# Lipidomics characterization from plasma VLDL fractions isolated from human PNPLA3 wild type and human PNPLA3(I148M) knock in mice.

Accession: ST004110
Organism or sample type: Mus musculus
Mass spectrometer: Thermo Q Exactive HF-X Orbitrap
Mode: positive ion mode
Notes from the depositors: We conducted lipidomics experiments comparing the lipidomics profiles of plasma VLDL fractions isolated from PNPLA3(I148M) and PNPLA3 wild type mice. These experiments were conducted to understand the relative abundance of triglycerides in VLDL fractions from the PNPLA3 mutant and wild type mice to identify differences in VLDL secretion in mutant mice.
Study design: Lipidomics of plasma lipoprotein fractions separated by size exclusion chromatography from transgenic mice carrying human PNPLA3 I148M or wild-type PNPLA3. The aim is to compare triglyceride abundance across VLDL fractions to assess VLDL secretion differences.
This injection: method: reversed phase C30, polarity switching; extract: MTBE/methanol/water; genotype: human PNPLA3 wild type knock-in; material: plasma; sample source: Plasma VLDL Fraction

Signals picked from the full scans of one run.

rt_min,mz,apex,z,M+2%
14.11,1151.366,4.1e5,2,-
14.11,224.875,3.6e5,-,-
14.11,1163.359,3.0e5,-,-
14.11,315.123,2.0e5,-,-
14.11,918.606,2.0e5,-,-
14.12,804.622,5.3e5,1,-
14.12,780.060,4.9e5,-,-
14.12,760.960,4.7e5,1,-
14.12,1162.357,3.9e5,2,-
14.12,851.559,3.0e5,-,-
14.12,260.135,2.4e5,-,-
14.12,761.369,2.2e5,-,-
14.12,752.559,2.0e5,-,-
14.14,798.541,6.9e5,1,-
14.14,817.569,2.3e5,-,-
14.15,783.069,9.2e5,1,27
14.15,844.538,4.7e5,-,-
14.15,760.434,3.9e5,-,-
14.15,760.758,3.9e5,-,-
14.15,854.627,2.9e5,-,-
14.15,254.125,2.5e5,-,-
14.15,845.652,2.3e5,-,-
14.15,1159.853,2.1e5,-,-
14.15,279.093,2.0e5,-,-
14.15,719.651,1.9e5,-,-
14.15,270.243,1.9e5,-,-
14.15,736.640,1.5e5,-,-
14.17,779.558,5.7e5,1,-
14.17,773.081,4.1e5,-,-
14.17,760.190,4.0e5,1,-
14.17,918.543,3.8e5,1,-
14.17,288.253,3.1e5,-,-
14.17,443.334,2.3e5,-,-
14.17,277.141,2.1e5,-,-
14.17,301.488,1.5e5,-,-
14.18,850.555,5.6e5,-,-
14.18,423.345,1.8e5,-,-
14.18,453.325,1.6e5,-,-
14.20,261.066,4.2e5,-,-
14.20,242.035,3.6e5,-,-
